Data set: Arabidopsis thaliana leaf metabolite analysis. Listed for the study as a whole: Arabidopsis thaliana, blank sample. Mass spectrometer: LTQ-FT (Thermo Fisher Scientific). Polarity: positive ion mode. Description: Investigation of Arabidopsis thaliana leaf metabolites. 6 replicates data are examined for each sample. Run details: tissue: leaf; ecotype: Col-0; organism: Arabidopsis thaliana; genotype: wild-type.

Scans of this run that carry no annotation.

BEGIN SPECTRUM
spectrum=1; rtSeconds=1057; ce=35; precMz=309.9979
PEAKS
202.0401 = 142; 203.9913 = 202; 244.0687 = 405; 245.0424 = 178; 246.0392 = 620
247.0638 = 176; 267.9539 = 594; 281.0073 = 131; 282.0162 = 999; 283.1210 = 115
END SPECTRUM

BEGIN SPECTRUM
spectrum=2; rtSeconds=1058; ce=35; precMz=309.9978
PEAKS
202.0391 = 118; 204.0624 = 228; 244.0610 = 390; 245.0520 = 184; 246.0515 = 644
247.0589 = 161; 268.0250 = 593; 280.9695 = 126; 281.9856 = 999; 283.0186 = 121
END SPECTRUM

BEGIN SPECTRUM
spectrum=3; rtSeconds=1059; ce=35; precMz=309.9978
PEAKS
201.9971 = 146; 204.0449 = 264; 209.0885 = 129; 243.9998 = 315; 245.0306 = 234
246.0636 = 659; 247.0990 = 191; 267.9080 = 629; 281.2283 = 235; 281.9749 = 999
END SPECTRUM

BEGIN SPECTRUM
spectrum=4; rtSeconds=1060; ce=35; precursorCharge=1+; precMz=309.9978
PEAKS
201.9784 = 163; 203.9647 = 213; 244.0176 = 413; 245.0654 = 229; 246.0601 = 647
247.0552 = 163; 267.9265 = 680; 281.1364 = 200; 282.0216 = 999; 283.0886 = 118
END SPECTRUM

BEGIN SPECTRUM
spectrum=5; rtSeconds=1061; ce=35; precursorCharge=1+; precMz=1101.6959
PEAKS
485.3423 = 120; 486.2114 = 86; 607.2469 = 83; 647.2109 = 194; 665.2247 = 999
666.2434 = 200; 892.4149 = 117; 1043.3700 = 318; 1083.5316 = 256; 1084.6399 = 105
END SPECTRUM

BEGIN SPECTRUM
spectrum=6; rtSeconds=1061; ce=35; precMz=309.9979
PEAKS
201.9872 = 164; 204.0146 = 222; 244.0917 = 428; 245.1443 = 224; 246.0551 = 608
247.1523 = 151; 267.9065 = 736; 281.1706 = 201; 281.9935 = 999; 282.9958 = 88
END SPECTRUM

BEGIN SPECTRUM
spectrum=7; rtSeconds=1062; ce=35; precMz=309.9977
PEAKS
202.0173 = 107; 204.0462 = 223; 244.0487 = 400; 245.0274 = 234; 246.0514 = 716
247.0653 = 164; 267.9608 = 654; 281.1983 = 184; 282.0134 = 999; 283.1175 = 132
END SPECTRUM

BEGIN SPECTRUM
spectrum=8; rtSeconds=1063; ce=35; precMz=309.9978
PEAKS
201.9745 = 186; 203.9872 = 237; 244.0460 = 405; 245.0470 = 229; 246.0475 = 657
247.1405 = 197; 267.9380 = 689; 281.1467 = 236; 281.9856 = 999; 282.9993 = 127
END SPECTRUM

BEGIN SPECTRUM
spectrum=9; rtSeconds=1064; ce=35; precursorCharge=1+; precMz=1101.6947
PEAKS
485.2965 = 123; 486.2687 = 106; 607.4199 = 100; 647.2439 = 241; 665.2822 = 999
666.3307 = 246; 892.2965 = 155; 1043.4143 = 393; 1083.5175 = 233; 1084.6650 = 107
END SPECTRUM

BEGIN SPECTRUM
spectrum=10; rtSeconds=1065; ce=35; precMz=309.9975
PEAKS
202.0725 = 111; 204.0938 = 193; 244.0705 = 346; 245.0392 = 194; 246.0741 = 679
247.0713 = 181; 267.8877 = 617; 280.9742 = 136; 281.9797 = 999; 283.0071 = 132
END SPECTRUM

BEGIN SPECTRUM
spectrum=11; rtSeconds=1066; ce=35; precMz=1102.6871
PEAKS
486.2708 = 113; 607.3018 = 92; 647.2777 = 185; 665.2261 = 999; 666.2267 = 364
892.3790 = 158; 1043.4432 = 305; 1044.4514 = 203; 1083.6014 = 175; 1084.5444 = 128
END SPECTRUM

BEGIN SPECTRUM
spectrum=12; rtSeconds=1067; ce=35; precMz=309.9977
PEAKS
202.0480 = 132; 203.9740 = 195; 244.0370 = 431; 245.0367 = 196; 246.0456 = 721
246.9705 = 170; 267.2227 = 148; 267.9783 = 607; 281.2776 = 219; 282.0580 = 999
END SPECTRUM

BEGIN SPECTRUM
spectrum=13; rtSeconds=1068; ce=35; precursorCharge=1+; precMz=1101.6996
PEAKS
485.2703 = 135; 607.2554 = 113; 647.3186 = 206; 648.2257 = 94; 665.2565 = 999
666.2979 = 245; 892.2748 = 146; 1043.3792 = 383; 1083.5431 = 249; 1084.6731 = 138
END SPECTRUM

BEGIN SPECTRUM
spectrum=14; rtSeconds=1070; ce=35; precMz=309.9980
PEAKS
202.0357 = 146; 204.0971 = 217; 244.0791 = 282; 245.1436 = 216; 246.1036 = 653
247.1250 = 153; 267.8896 = 578; 281.1901 = 202; 281.9868 = 999; 283.1137 = 95
END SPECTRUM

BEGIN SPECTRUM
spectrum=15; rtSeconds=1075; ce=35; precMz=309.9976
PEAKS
202.0339 = 148; 203.9933 = 234; 244.0302 = 367; 245.0766 = 236; 246.0407 = 687
247.1290 = 193; 267.9653 = 539; 281.1901 = 183; 282.1013 = 999; 283.0974 = 109
END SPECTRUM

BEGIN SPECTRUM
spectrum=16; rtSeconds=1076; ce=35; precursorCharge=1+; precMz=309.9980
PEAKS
202.0164 = 141; 204.0396 = 205; 244.0653 = 369; 245.0718 = 247; 246.0665 = 730
247.1924 = 161; 267.9149 = 663; 279.9465 = 112; 281.1434 = 198; 282.0312 = 999
END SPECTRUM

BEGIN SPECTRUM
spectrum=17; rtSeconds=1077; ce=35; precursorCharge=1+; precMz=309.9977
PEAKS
202.1018 = 118; 204.0731 = 205; 244.0469 = 360; 245.0298 = 223; 246.0514 = 605
247.1192 = 176; 267.2372 = 115; 267.9971 = 494; 281.0318 = 132; 282.0340 = 999
END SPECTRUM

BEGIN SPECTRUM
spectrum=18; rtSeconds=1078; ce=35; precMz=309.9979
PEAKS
202.0655 = 126; 203.9948 = 188; 244.0671 = 367; 245.1195 = 217; 246.0540 = 737
247.1313 = 171; 267.9404 = 604; 281.1810 = 142; 282.0549 = 999; 283.0813 = 136
END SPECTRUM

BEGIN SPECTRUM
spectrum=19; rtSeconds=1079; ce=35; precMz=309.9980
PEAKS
202.0764 = 111; 203.9487 = 249; 244.0347 = 385; 245.0921 = 237; 246.0151 = 653
247.0371 = 122; 267.9632 = 664; 281.1270 = 182; 282.0184 = 999; 283.1252 = 119
END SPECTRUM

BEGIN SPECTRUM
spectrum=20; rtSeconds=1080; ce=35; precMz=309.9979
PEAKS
201.9644 = 125; 203.9897 = 179; 244.0276 = 351; 245.0111 = 213; 246.0364 = 604
247.1554 = 152; 267.9299 = 603; 281.0483 = 132; 281.9864 = 999; 282.9689 = 96
END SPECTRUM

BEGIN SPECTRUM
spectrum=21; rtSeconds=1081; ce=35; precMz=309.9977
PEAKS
202.1588 = 132; 204.1049 = 216; 244.0478 = 371; 245.0510 = 208; 246.0444 = 698
247.0464 = 196; 267.9609 = 654; 281.1587 = 199; 282.0251 = 999; 283.1285 = 131
END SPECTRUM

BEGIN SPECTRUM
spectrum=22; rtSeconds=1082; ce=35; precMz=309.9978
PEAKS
202.0221 = 122; 204.0136 = 236; 244.0231 = 348; 245.0547 = 231; 246.0305 = 704
247.0280 = 160; 267.1906 = 121; 267.9733 = 642; 281.1574 = 206; 282.0368 = 999
END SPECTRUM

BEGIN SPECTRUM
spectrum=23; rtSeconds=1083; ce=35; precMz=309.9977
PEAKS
202.0309 = 126; 203.9588 = 217; 244.0714 = 309; 245.0630 = 244; 246.0429 = 674
247.1154 = 168; 267.1008 = 109; 267.9687 = 649; 280.9612 = 136; 281.9781 = 999
END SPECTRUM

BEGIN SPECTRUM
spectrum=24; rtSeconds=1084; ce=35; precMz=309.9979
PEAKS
202.0456 = 124; 203.9804 = 210; 244.0269 = 336; 245.0386 = 195; 246.0218 = 574
247.0849 = 222; 267.1941 = 132; 267.9589 = 570; 281.9937 = 999; 283.0736 = 154
END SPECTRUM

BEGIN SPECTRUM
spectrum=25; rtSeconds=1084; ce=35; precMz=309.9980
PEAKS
202.1107 = 132; 204.0993 = 219; 244.0820 = 401; 245.0792 = 190; 246.0580 = 638
247.1411 = 144; 267.9326 = 541; 279.9742 = 111; 282.0240 = 999; 283.0266 = 128
END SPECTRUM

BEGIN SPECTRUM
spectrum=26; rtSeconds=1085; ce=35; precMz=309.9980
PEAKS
202.0788 = 136; 203.9597 = 198; 244.0501 = 390; 245.0352 = 205; 246.0187 = 703
247.1355 = 167; 267.9394 = 611; 281.0518 = 162; 282.0252 = 999; 282.9950 = 121
END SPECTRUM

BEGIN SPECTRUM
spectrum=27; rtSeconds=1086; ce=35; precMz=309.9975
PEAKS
201.9561 = 156; 204.0435 = 184; 244.0196 = 357; 245.0376 = 186; 246.0722 = 635
247.1667 = 142; 267.9120 = 611; 280.9706 = 125; 282.0007 = 999; 283.0818 = 105
END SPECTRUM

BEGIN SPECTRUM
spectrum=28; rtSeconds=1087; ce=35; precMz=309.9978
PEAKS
201.9918 = 107; 203.9764 = 171; 244.0226 = 322; 245.0596 = 216; 246.0888 = 643
247.1067 = 136; 267.9290 = 595; 281.0420 = 152; 281.9806 = 999; 283.0904 = 99
END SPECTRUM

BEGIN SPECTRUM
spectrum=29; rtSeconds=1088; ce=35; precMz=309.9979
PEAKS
202.0975 = 149; 204.0510 = 226; 244.0653 = 404; 245.0411 = 263; 246.1166 = 684
247.0853 = 168; 267.8988 = 641; 281.1860 = 205; 282.0162 = 999; 283.0308 = 125
END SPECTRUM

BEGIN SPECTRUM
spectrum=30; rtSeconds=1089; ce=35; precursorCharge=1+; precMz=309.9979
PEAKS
203.9913 = 218; 209.0865 = 121; 244.0607 = 474; 245.0449 = 188; 246.0773 = 592
247.0632 = 190; 267.9269 = 663; 281.0269 = 178; 281.9899 = 999; 283.0997 = 115
END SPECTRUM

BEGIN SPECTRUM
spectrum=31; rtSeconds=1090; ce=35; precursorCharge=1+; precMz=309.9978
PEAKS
202.0450 = 153; 204.0448 = 233; 244.0846 = 398; 245.1121 = 218; 246.0341 = 756
247.1134 = 181; 267.9492 = 603; 281.1813 = 244; 282.0036 = 999; 283.1183 = 120
END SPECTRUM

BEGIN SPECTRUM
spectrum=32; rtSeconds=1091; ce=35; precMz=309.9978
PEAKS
201.9835 = 116; 204.0074 = 215; 244.0676 = 326; 245.0356 = 208; 246.0533 = 694
247.0420 = 173; 267.9565 = 616; 281.0286 = 184; 282.0156 = 999; 282.9622 = 133
END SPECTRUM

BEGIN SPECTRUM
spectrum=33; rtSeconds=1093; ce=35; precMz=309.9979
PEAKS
202.0113 = 150; 203.9734 = 207; 244.0123 = 372; 245.0607 = 232; 246.0433 = 633
247.1209 = 180; 267.2610 = 139; 267.9634 = 553; 281.1272 = 185; 282.0405 = 999
END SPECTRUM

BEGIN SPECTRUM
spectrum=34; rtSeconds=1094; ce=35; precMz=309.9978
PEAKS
202.0335 = 159; 204.0880 = 223; 244.0537 = 383; 245.0608 = 229; 246.0716 = 730
247.1959 = 164; 267.9070 = 665; 280.9836 = 119; 282.0134 = 999; 283.0706 = 125
END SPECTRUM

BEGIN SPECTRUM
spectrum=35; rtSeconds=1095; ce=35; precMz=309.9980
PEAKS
202.0286 = 123; 204.1183 = 189; 209.0913 = 108; 243.9962 = 339; 245.0527 = 187
246.0676 = 616; 247.1646 = 170; 267.9800 = 589; 280.9713 = 141; 281.9833 = 999
END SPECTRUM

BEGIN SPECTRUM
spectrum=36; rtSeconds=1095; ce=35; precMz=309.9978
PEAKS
202.1094 = 144; 204.1112 = 222; 244.0459 = 358; 245.0266 = 239; 246.0488 = 630
247.0411 = 173; 267.9233 = 571; 281.1437 = 171; 282.0401 = 999; 283.0897 = 112
END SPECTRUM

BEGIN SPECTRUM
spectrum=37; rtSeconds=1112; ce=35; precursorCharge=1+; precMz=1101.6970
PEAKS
485.3514 = 150; 607.1758 = 114; 647.2033 = 212; 665.2642 = 999; 666.2632 = 302
892.4041 = 142; 1043.4504 = 349; 1044.5927 = 97; 1083.5657 = 233; 1084.5588 = 121
END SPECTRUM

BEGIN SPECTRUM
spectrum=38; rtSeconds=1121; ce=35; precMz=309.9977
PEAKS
201.9753 = 135; 204.0296 = 171; 244.0475 = 327; 245.0222 = 178; 246.0663 = 681
247.0886 = 168; 267.9324 = 613; 280.9755 = 139; 281.9734 = 999; 283.0983 = 119
END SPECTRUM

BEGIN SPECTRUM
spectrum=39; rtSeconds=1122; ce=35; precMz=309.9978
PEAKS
201.9720 = 125; 203.9534 = 196; 244.0317 = 395; 245.0559 = 196; 246.0424 = 617
247.0984 = 142; 267.8920 = 653; 280.9727 = 151; 281.9446 = 999; 283.0088 = 130
END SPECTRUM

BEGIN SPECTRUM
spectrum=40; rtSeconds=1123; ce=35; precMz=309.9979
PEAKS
202.0748 = 112; 204.0157 = 219; 244.0025 = 296; 245.0234 = 208; 246.0089 = 655
247.1109 = 155; 267.9603 = 605; 280.9908 = 117; 281.9835 = 999; 283.0196 = 104
END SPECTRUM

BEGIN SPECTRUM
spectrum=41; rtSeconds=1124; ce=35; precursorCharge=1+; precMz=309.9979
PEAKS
202.0381 = 127; 204.0076 = 231; 244.0317 = 373; 245.0262 = 228; 246.0198 = 695
247.0544 = 148; 267.2014 = 119; 267.9927 = 597; 281.0437 = 117; 282.0124 = 999
END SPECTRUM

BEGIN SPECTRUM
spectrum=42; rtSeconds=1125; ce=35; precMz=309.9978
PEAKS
201.9462 = 120; 204.0676 = 221; 244.0293 = 324; 245.0983 = 188; 246.0749 = 558
247.1468 = 115; 267.9268 = 573; 281.2013 = 161; 281.9726 = 999; 283.1028 = 114
END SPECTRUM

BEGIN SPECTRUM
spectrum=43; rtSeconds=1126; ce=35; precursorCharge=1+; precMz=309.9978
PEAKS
202.0323 = 142; 203.9571 = 232; 244.0395 = 364; 245.0566 = 242; 245.9934 = 613
247.0415 = 186; 267.9652 = 661; 281.1631 = 154; 282.0242 = 999; 283.0325 = 128
END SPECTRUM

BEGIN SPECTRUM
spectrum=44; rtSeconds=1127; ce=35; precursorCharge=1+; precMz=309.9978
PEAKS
202.0419 = 125; 203.9856 = 206; 244.0547 = 375; 245.0819 = 232; 246.0277 = 767
247.1230 = 147; 267.9874 = 585; 281.0363 = 112; 282.0229 = 999; 283.1309 = 145
END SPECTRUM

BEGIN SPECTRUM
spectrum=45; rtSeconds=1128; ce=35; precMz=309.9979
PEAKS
202.0254 = 101; 204.0747 = 198; 244.0299 = 420; 245.0631 = 218; 246.0596 = 576
247.1208 = 195; 267.8833 = 626; 281.2412 = 210; 281.9858 = 999; 283.1060 = 121
END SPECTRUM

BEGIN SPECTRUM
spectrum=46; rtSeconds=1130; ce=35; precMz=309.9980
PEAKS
201.9550 = 129; 203.9948 = 193; 244.0431 = 328; 245.0607 = 184; 246.0262 = 572
247.1270 = 134; 267.9435 = 563; 281.0292 = 144; 282.0325 = 999; 283.1169 = 94
END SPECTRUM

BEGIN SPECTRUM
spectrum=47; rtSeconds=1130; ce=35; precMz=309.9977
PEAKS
203.9689 = 193; 244.0279 = 364; 245.1806 = 228; 246.0913 = 564; 247.0941 = 150
267.0316 = 99; 268.0179 = 703; 281.0572 = 131; 281.9926 = 999; 283.0775 = 112
END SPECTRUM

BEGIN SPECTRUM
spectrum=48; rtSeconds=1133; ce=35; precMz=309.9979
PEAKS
201.9386 = 100; 203.9948 = 198; 244.0177 = 354; 245.0658 = 215; 246.0567 = 625
247.0452 = 171; 267.9310 = 537; 281.0617 = 139; 281.9827 = 999; 283.1149 = 116
END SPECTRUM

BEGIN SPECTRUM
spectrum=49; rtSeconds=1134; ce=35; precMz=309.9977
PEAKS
201.9870 = 121; 204.1207 = 234; 244.0707 = 372; 245.1858 = 172; 246.1231 = 630
247.0945 = 172; 267.9338 = 554; 281.2378 = 203; 281.9819 = 999; 283.0196 = 133
END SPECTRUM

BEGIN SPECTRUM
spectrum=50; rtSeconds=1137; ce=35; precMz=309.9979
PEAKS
201.9994 = 128; 204.1424 = 225; 244.0747 = 371; 245.0718 = 214; 246.0853 = 635
247.1884 = 152; 267.8931 = 681; 281.1954 = 217; 282.0008 = 999; 283.0782 = 102
END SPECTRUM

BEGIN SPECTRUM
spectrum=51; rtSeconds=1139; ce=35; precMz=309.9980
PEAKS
204.0079 = 217; 244.0289 = 332; 245.0629 = 214; 246.0570 = 547; 247.1006 = 164
267.2527 = 126; 268.0254 = 562; 280.9881 = 121; 281.9408 = 999; 283.0421 = 141
END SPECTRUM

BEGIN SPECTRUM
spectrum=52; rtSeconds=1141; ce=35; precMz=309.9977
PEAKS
202.0995 = 151; 204.0358 = 199; 244.0626 = 360; 245.0056 = 219; 246.0507 = 696
247.1344 = 196; 267.1937 = 126; 267.9923 = 606; 281.1967 = 179; 282.0261 = 999
END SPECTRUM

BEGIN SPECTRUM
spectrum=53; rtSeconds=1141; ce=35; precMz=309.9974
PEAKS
201.9915 = 151; 203.9865 = 211; 243.9964 = 351; 245.0045 = 195; 246.0195 = 600
247.1422 = 146; 267.9449 = 594; 281.0608 = 123; 282.0123 = 999; 283.0933 = 127
END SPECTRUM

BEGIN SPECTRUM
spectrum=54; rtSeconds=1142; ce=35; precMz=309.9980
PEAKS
202.0443 = 164; 204.0650 = 249; 209.0574 = 109; 244.0887 = 381; 245.0681 = 284
246.0343 = 769; 247.1328 = 207; 267.8687 = 864; 282.0391 = 999; 283.1199 = 149
END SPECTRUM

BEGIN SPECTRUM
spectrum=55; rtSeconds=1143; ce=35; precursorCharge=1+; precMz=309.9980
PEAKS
202.0913 = 140; 204.0427 = 236; 209.1423 = 116; 244.1229 = 357; 245.0702 = 185
246.0530 = 709; 247.0862 = 187; 267.9496 = 642; 280.9854 = 157; 281.9799 = 999
END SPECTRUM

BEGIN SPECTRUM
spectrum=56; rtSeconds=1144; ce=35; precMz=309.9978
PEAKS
202.0782 = 159; 204.0734 = 208; 244.0032 = 349; 245.0457 = 233; 246.0486 = 749
247.0886 = 140; 267.9445 = 580; 281.0914 = 184; 282.0181 = 999; 283.0843 = 129
END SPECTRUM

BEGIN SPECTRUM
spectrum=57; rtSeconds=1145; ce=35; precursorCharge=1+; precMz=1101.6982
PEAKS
485.2711 = 127; 486.3209 = 101; 647.3143 = 174; 665.2437 = 999; 666.2559 = 249
892.3478 = 152; 1043.3975 = 298; 1044.5272 = 120; 1083.5630 = 213; 1084.5676 = 105
END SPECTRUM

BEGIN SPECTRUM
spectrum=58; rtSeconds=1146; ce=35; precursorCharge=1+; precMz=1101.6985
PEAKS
485.2734 = 117; 607.2313 = 100; 647.2800 = 210; 665.2626 = 999; 666.2161 = 241
891.5033 = 93; 892.3740 = 153; 1043.4677 = 318; 1083.5475 = 211; 1084.5605 = 99
END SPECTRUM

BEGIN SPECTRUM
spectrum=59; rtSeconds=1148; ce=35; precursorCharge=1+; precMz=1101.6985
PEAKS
485.2872 = 141; 486.2838 = 107; 647.2786 = 279; 648.3772 = 113; 665.2768 = 999
666.3623 = 320; 1043.4794 = 328; 1044.3772 = 98; 1083.4950 = 266; 1084.6807 = 126
END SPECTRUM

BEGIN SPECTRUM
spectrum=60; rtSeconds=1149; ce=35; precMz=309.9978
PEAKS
202.1012 = 139; 204.0827 = 230; 244.0438 = 401; 245.0401 = 223; 246.0253 = 679
247.1178 = 185; 268.0010 = 610; 281.0643 = 120; 282.0264 = 999; 283.0302 = 104
END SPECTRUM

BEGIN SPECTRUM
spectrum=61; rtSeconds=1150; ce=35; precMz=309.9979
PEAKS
202.0116 = 151; 204.0415 = 238; 244.0306 = 415; 245.0615 = 271; 246.0130 = 827
247.0991 = 195; 267.3168 = 131; 267.9844 = 705; 282.0216 = 999; 283.0189 = 140
END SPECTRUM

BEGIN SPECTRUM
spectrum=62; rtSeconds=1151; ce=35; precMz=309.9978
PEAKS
202.1094 = 130; 203.9577 = 228; 244.1514 = 341; 245.0618 = 210; 246.0193 = 665
247.1363 = 164; 267.9467 = 638; 281.1299 = 174; 282.0328 = 999; 282.9939 = 120
END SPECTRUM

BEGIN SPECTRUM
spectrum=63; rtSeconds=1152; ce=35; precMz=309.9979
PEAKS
202.0462 = 135; 204.0350 = 189; 244.0599 = 387; 245.0818 = 206; 246.0629 = 597
247.0823 = 197; 267.9704 = 615; 281.0016 = 134; 281.9941 = 999; 282.9835 = 104
END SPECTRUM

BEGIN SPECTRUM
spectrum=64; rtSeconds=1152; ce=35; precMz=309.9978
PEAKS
202.0799 = 168; 204.1015 = 212; 244.0155 = 315; 245.0692 = 254; 246.0967 = 620
247.1278 = 193; 267.9240 = 660; 281.2208 = 189; 281.9964 = 999; 283.0535 = 114
END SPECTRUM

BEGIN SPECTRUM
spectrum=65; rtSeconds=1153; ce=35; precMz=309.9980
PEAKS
202.0782 = 135; 204.0099 = 263; 244.0368 = 345; 245.0398 = 208; 246.0247 = 728
247.0371 = 210; 267.9666 = 652; 281.1503 = 206; 282.0192 = 999; 283.1024 = 115
END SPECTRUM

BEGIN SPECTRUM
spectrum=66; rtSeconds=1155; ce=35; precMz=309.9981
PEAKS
202.0623 = 147; 204.0676 = 195; 244.0329 = 354; 245.0869 = 235; 246.0456 = 656
247.1272 = 160; 268.0116 = 656; 281.0075 = 146; 282.0377 = 999; 283.1146 = 143
END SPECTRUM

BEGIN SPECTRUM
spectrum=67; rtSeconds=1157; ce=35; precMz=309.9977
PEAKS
201.9931 = 133; 203.9844 = 226; 244.0407 = 324; 245.0208 = 195; 246.0570 = 655
247.0774 = 165; 267.9992 = 580; 280.9809 = 106; 281.9741 = 999; 283.0516 = 114
END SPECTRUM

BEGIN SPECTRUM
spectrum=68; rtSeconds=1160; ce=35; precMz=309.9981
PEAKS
201.9312 = 139; 204.0562 = 260; 244.0605 = 412; 245.1776 = 266; 246.0822 = 732
247.0876 = 217; 267.8923 = 715; 281.1730 = 237; 281.9911 = 999; 283.1099 = 115
END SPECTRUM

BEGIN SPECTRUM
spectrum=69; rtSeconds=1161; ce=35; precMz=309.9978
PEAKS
202.1038 = 136; 204.0289 = 211; 244.0407 = 392; 245.1617 = 230; 246.0774 = 721
247.0244 = 215; 268.0181 = 689; 281.1936 = 198; 282.0033 = 999; 283.0234 = 138
END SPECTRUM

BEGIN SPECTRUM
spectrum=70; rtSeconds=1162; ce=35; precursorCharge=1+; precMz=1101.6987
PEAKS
485.2880 = 152; 486.1829 = 104; 607.2561 = 117; 647.2885 = 240; 665.2116 = 999
666.2853 = 303; 892.4995 = 125; 1043.3519 = 365; 1083.5502 = 219; 1084.6488 = 119
END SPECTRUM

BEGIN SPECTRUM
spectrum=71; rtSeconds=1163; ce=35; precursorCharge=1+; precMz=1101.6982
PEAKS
485.3520 = 161; 486.2192 = 103; 647.2697 = 215; 665.2499 = 999; 666.4158 = 285
892.4020 = 136; 1043.4105 = 338; 1044.5011 = 115; 1083.5380 = 245; 1084.6420 = 126
END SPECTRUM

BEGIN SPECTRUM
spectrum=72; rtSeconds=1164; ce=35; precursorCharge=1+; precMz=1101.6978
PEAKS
485.2245 = 149; 486.1768 = 87; 607.2483 = 101; 647.2484 = 192; 665.2692 = 999
666.2832 = 288; 892.2408 = 164; 1043.4038 = 335; 1083.5297 = 248; 1084.6631 = 139
END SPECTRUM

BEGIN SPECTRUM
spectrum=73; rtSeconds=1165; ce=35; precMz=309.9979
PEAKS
201.9591 = 136; 204.0565 = 189; 243.9700 = 367; 244.9640 = 251; 246.0337 = 663
247.0492 = 146; 267.2795 = 120; 267.9839 = 495; 281.1487 = 175; 282.0408 = 999
END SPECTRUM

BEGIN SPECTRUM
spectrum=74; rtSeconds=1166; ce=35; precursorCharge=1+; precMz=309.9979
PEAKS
202.1060 = 130; 204.0292 = 244; 244.0495 = 413; 245.0301 = 206; 246.0556 = 773
247.0525 = 195; 267.9369 = 647; 281.1699 = 240; 282.0538 = 999; 283.0969 = 148
END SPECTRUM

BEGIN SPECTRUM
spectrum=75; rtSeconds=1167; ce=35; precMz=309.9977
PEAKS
202.0159 = 173; 203.9964 = 179; 244.0416 = 357; 245.0845 = 224; 246.0657 = 585
247.1152 = 162; 267.9269 = 562; 281.0200 = 152; 281.9891 = 999; 283.1053 = 118
END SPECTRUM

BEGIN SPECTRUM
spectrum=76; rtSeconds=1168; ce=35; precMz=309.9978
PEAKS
202.0054 = 131; 203.9830 = 224; 244.0398 = 340; 245.0610 = 208; 246.0687 = 560
247.1309 = 132; 267.8972 = 610; 280.9699 = 115; 281.9595 = 999; 283.0295 = 102
END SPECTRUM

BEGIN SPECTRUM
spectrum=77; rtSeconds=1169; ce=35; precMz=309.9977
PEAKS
202.0708 = 142; 204.0016 = 220; 244.0556 = 388; 245.1092 = 252; 245.9841 = 629
247.0197 = 165; 267.9942 = 580; 281.1751 = 195; 282.0291 = 999; 283.0034 = 145
END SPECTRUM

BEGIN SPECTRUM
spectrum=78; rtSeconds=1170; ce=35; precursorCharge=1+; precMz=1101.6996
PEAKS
485.2871 = 125; 486.1856 = 93; 607.2609 = 90; 647.2701 = 219; 665.2196 = 999
666.2609 = 252; 892.3379 = 95; 1043.4606 = 380; 1083.6022 = 200; 1084.6647 = 106
END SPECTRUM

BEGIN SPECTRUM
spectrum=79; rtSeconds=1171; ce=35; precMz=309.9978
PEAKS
201.9833 = 136; 204.0412 = 210; 244.0622 = 380; 245.0794 = 236; 246.0421 = 620
247.0281 = 152; 267.1148 = 116; 267.9300 = 572; 280.9769 = 145; 281.9876 = 999
END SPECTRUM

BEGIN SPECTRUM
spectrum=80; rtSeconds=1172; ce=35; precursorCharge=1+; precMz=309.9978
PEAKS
201.9751 = 107; 204.0139 = 187; 244.0849 = 334; 245.0733 = 204; 246.0636 = 684
247.0150 = 165; 267.2403 = 121; 267.9861 = 531; 281.9263 = 999; 283.1075 = 99
END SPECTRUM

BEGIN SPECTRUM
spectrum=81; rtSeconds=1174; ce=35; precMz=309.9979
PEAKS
202.1044 = 134; 204.0561 = 271; 244.0410 = 396; 245.0730 = 249; 246.0679 = 723
247.0865 = 163; 267.9722 = 512; 280.9739 = 131; 281.9913 = 999; 283.1136 = 122
END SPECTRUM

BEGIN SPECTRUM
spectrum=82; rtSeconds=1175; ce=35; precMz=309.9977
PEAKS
202.0176 = 109; 203.9801 = 166; 209.1367 = 87; 244.0299 = 298; 245.1802 = 228
246.1009 = 571; 247.0831 = 178; 267.9309 = 570; 280.9810 = 121; 281.9849 = 999
END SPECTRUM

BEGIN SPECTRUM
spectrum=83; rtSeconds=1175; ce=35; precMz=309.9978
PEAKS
202.0558 = 140; 203.9631 = 187; 243.9933 = 306; 245.0092 = 211; 246.1117 = 636
247.1677 = 192; 267.9440 = 658; 281.0215 = 120; 281.9954 = 999; 283.0878 = 115
END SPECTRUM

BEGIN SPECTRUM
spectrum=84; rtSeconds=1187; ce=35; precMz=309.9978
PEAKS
202.0765 = 117; 203.9888 = 195; 244.0635 = 414; 245.0404 = 193; 246.0424 = 656
246.9756 = 191; 267.9522 = 607; 281.1561 = 155; 282.0312 = 999; 283.0771 = 125
END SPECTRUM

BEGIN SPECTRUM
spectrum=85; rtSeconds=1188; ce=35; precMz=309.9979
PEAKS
202.0200 = 150; 204.0050 = 248; 209.1263 = 136; 244.0804 = 464; 245.0612 = 257
246.0823 = 736; 247.1026 = 205; 267.9052 = 739; 281.2401 = 208; 281.9918 = 999
END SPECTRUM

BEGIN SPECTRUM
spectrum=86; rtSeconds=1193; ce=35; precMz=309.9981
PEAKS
201.9911 = 145; 204.0877 = 206; 244.0765 = 382; 245.1528 = 197; 246.1134 = 592
247.1678 = 182; 267.9037 = 528; 280.9751 = 121; 281.9733 = 999; 283.0609 = 133
END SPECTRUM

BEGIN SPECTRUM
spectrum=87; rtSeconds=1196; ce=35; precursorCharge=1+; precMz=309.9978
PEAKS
202.0821 = 143; 204.1052 = 221; 244.0349 = 316; 245.0549 = 247; 246.0609 = 661
247.0396 = 132; 267.9658 = 566; 281.0559 = 141; 282.0253 = 999; 283.1146 = 134
END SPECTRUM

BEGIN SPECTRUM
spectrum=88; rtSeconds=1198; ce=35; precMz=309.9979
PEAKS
202.0844 = 134; 204.0143 = 185; 244.0250 = 378; 244.9869 = 248; 246.0026 = 715
247.0944 = 174; 267.2839 = 148; 267.9715 = 654; 281.1563 = 226; 282.0009 = 999
END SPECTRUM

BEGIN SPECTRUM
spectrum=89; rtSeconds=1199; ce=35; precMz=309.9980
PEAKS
202.0706 = 159; 204.1042 = 215; 209.0852 = 111; 244.0859 = 339; 245.0747 = 243
246.0726 = 788; 247.1368 = 220; 267.9418 = 670; 281.2091 = 231; 282.0418 = 999
END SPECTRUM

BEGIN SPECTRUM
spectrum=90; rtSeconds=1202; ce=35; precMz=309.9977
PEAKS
202.0293 = 120; 204.0517 = 131; 244.0266 = 283; 245.1786 = 212; 246.0604 = 508
247.0477 = 160; 267.1467 = 75; 267.9334 = 556; 281.8562 = 999; 282.9853 = 108
END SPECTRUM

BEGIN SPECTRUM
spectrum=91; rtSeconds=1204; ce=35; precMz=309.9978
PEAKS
201.9632 = 106; 204.0675 = 176; 244.0116 = 352; 245.0826 = 224; 246.0772 = 625
247.1622 = 141; 267.9576 = 558; 281.1122 = 177; 282.0044 = 999; 283.0910 = 129
END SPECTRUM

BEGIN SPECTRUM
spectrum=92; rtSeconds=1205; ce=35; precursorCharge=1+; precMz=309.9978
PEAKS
202.0315 = 157; 204.1170 = 193; 244.0392 = 342; 245.0734 = 240; 246.0592 = 564
247.1328 = 154; 267.9573 = 632; 281.0534 = 108; 282.0305 = 999; 283.1234 = 112
END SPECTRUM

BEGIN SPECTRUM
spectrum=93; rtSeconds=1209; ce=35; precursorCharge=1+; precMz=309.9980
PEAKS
201.9819 = 153; 203.9520 = 211; 244.0324 = 362; 245.0615 = 237; 246.0122 = 658
247.0149 = 146; 267.9238 = 615; 281.1848 = 144; 282.0012 = 999; 283.0043 = 117
END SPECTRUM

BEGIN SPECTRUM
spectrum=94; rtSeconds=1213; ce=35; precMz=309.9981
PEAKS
202.1104 = 168; 203.9830 = 196; 244.0614 = 382; 245.0525 = 225; 246.0200 = 649
247.1418 = 179; 267.9666 = 583; 281.1677 = 220; 282.0211 = 999; 283.0259 = 131
END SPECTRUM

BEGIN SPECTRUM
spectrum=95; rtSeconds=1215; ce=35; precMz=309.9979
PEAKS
202.0216 = 129; 203.9859 = 182; 244.0159 = 419; 245.0172 = 252; 246.0555 = 704
247.0701 = 160; 267.9350 = 625; 281.1678 = 182; 282.0093 = 999; 283.0705 = 141
END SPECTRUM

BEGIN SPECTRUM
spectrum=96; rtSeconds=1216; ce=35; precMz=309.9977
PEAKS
202.0508 = 120; 204.0800 = 224; 244.1055 = 400; 245.1124 = 234; 246.0267 = 685
247.1231 = 169; 267.9181 = 595; 281.1613 = 162; 282.0205 = 999; 282.9934 = 122
END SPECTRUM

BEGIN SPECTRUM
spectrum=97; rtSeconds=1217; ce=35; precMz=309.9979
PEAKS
201.9870 = 145; 204.0914 = 240; 244.0328 = 406; 245.0182 = 212; 246.0616 = 725
247.1548 = 185; 267.9360 = 707; 280.9825 = 125; 281.9509 = 999; 283.0408 = 117
END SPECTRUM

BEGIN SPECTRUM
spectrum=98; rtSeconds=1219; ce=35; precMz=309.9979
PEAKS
202.0095 = 147; 204.0036 = 210; 244.0129 = 388; 245.1657 = 284; 246.1001 = 668
247.0879 = 137; 267.9176 = 616; 280.9825 = 132; 281.9552 = 999; 282.9568 = 144
END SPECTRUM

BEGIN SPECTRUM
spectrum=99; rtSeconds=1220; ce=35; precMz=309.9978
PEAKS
202.0309 = 152; 204.1094 = 168; 244.0670 = 406; 245.0956 = 203; 246.1057 = 705
247.0575 = 141; 267.9009 = 657; 281.2041 = 159; 282.0071 = 999; 283.1233 = 100
END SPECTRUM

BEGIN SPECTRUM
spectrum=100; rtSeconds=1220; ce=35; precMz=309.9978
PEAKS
202.0117 = 151; 204.0734 = 213; 244.0435 = 410; 245.1849 = 262; 246.0562 = 596
247.1042 = 192; 267.9404 = 699; 279.9367 = 109; 280.9896 = 120; 281.9543 = 999
END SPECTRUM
